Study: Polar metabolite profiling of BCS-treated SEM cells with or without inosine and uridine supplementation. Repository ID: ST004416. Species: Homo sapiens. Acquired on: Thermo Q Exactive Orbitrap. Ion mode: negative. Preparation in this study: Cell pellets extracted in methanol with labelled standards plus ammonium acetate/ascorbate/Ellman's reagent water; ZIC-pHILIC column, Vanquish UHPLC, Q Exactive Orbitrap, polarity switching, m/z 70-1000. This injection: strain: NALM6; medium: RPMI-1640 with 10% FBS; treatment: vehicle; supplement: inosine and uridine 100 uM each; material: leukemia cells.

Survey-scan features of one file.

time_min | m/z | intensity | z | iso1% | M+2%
7.60 | 231.063 | 5.5e5 | - | - | -
7.60 | 384.050 | 2.3e5 | - | - | -
7.61 | 145.063 | 1.8e6 | - | - | -
7.61 | 196.986 | 8.6e5 | - | - | -
7.61 | 222.992 | 3.4e5 | - | - | -
7.61 | 422.143 | 2.4e5 | - | - | -
7.63 | 174.964 | 9.6e5 | - | - | -
7.63 | 183.007 | 7.7e5 | - | - | -
7.63 | 175.089 | 7.7e5 | - | - | -
7.63 | 237.062 | 6.1e5 | - | - | -
7.63 | 401.057 | 5.8e5 | - | - | -
7.63 | 144.966 | 5.6e5 | - | - | -
7.63 | 217.036 | 4.7e5 | - | - | -
7.63 | 201.018 | 4.4e5 | - | - | -
7.63 | 100.012 | 4.0e5 | - | - | -
7.63 | 332.075 | 3.6e5 | - | - | -
7.63 | 72.017 | 2.1e5 | - | - | -
7.65 | 366.057 | 1.3e6 | - | - | -
7.65 | 118.052 | 1.2e6 | - | - | -
7.65 | 75.009 | 9.2e5 | - | - | -
7.65 | 391.088 | 8.2e5 | - | - | -
7.65 | 139.986 | 7.6e5 | - | - | -
7.65 | 130.063 | 6.7e5 | - | - | -
7.65 | 141.032 | 2.2e5 | - | - | -
7.65 | 136.864 | 2.2e5 | - | - | -
7.65 | 379.088 | 2.2e5 | - | - | -
7.65 | 72.943 | 1.8e5 | - | - | -
7.67 | 165.034 | 1.4e6 | - | - | -
7.67 | 216.994 | 1.3e6 | - | - | -
7.67 | 160.993 | 1.3e6 | - | - | -
7.67 | 233.067 | 5.9e5 | - | - | -
7.67 | 133.016 | 4.9e5 | - | - | -
7.67 | 94.925 | 4.7e5 | - | - | -
7.67 | 201.041 | 4.7e5 | - | - | -
7.67 | 123.063 | 4.5e5 | - | - | -
7.67 | 72.993 | 4.4e5 | - | - | -
7.67 | 165.031 | 3.8e5 | - | - | -
7.67 | 152.997 | 3.6e5 | - | - | -
7.67 | 134.896 | 3.6e5 | - | - | -
7.67 | 145.031 | 3.4e5 | - | - | -
7.67 | 179.020 | 2.4e5 | - | - | -
7.67 | 562.953 | 2.4e5 | - | - | -
7.67 | 278.058 | 2.1e5 | - | - | -
7.69 | 201.052 | 1.4e6 | - | - | -
7.69 | 390.036 | 1.1e6 | - | - | -
7.69 | 382.965 | 8.1e5 | - | - | -
7.69 | 392.036 | 7.6e5 | - | - | -
7.69 | 215.057 | 7.4e5 | - | - | -
7.69 | 275.041 | 6.9e5 | - | - | -
7.69 | 369.084 | 6.9e5 | - | - | -
7.69 | 155.036 | 5.3e5 | - | - | -
7.69 | 331.088 | 5.1e5 | - | - | -
7.69 | 586.992 | 4.7e5 | - | - | -
7.69 | 246.020 | 3.8e5 | - | - | -
7.69 | 131.025 | 3.6e5 | - | - | -
7.69 | 207.052 | 3.0e5 | - | - | -
7.69 | 364.069 | 2.8e5 | - | - | -
7.69 | 178.976 | 2.6e5 | - | - | -
7.69 | 185.005 | 2.1e5 | - | - | -
7.71 | 308.067 | 1.4e6 | - | - | -
7.71 | 145.061 | 1.4e6 | - | - | -
7.71 | 235.046 | 1.3e6 | - | - | -
7.71 | 125.026 | 9.3e5 | - | - | -
7.71 | 86.001 | 7.7e5 | - | - | -
7.71 | 92.928 | 7.4e5 | - | - | -
7.71 | 212.999 | 5.9e5 | - | - | -
7.71 | 262.065 | 4.8e5 | - | - | -
7.71 | 278.002 | 4.6e5 | - | - | -
7.71 | 162.042 | 3.6e5 | - | - | -
7.71 | 166.016 | 2.9e5 | - | - | -
7.71 | 223.046 | 2.9e5 | - | - | -
7.71 | 395.064 | 2.8e5 | - | - | -
7.71 | 173.046 | 2.5e5 | - | - | -
7.71 | 407.083 | 1.7e5 | - | - | -
7.73 | 278.998 | 1.8e6 | - | - | -
7.73 | 175.087 | 1.6e6 | - | - | -
7.73 | 174.962 | 1.3e6 | - | - | -
7.73 | 175.038 | 1.1e6 | - | - | -
7.73 | 175.010 | 8.5e5 | - | - | -
7.73 | 174.014 | 7.8e5 | - | - | -
7.73 | 124.989 | 5.9e5 | - | - | -
7.73 | 263.041 | 5.5e5 | - | - | -
7.73 | 178.033 | 5.3e5 | - | - | -
7.73 | 148.035 | 5.2e5 | - | - | -
7.73 | 318.051 | 5.1e5 | - | - | -
7.73 | 578.948 | 5.0e5 | - | - | -
7.73 | 269.014 | 4.5e5 | - | - | -
7.73 | 382.066 | 3.9e5 | - | - | -
7.73 | 187.026 | 3.6e5 | - | - | -
7.73 | 329.072 | 3.2e5 | - | - | -
7.73 | 230.998 | 3.0e5 | - | - | -
7.73 | 229.035 | 3.0e5 | - | - | -
7.73 | 327.057 | 3.0e5 | - | - | -
7.73 | 141.021 | 2.8e5 | - | - | -
7.73 | 384.067 | 2.7e5 | - | - | -
7.75 | 336.062 | 1.7e6 | - | - | -
7.75 | 346.056 | 9.7e5 | - | - | -
7.75 | 215.033 | 8.1e5 | - | - | -
7.75 | 175.013 | 7.6e5 | - | - | -
7.75 | 244.023 | 7.4e5 | - | - | -
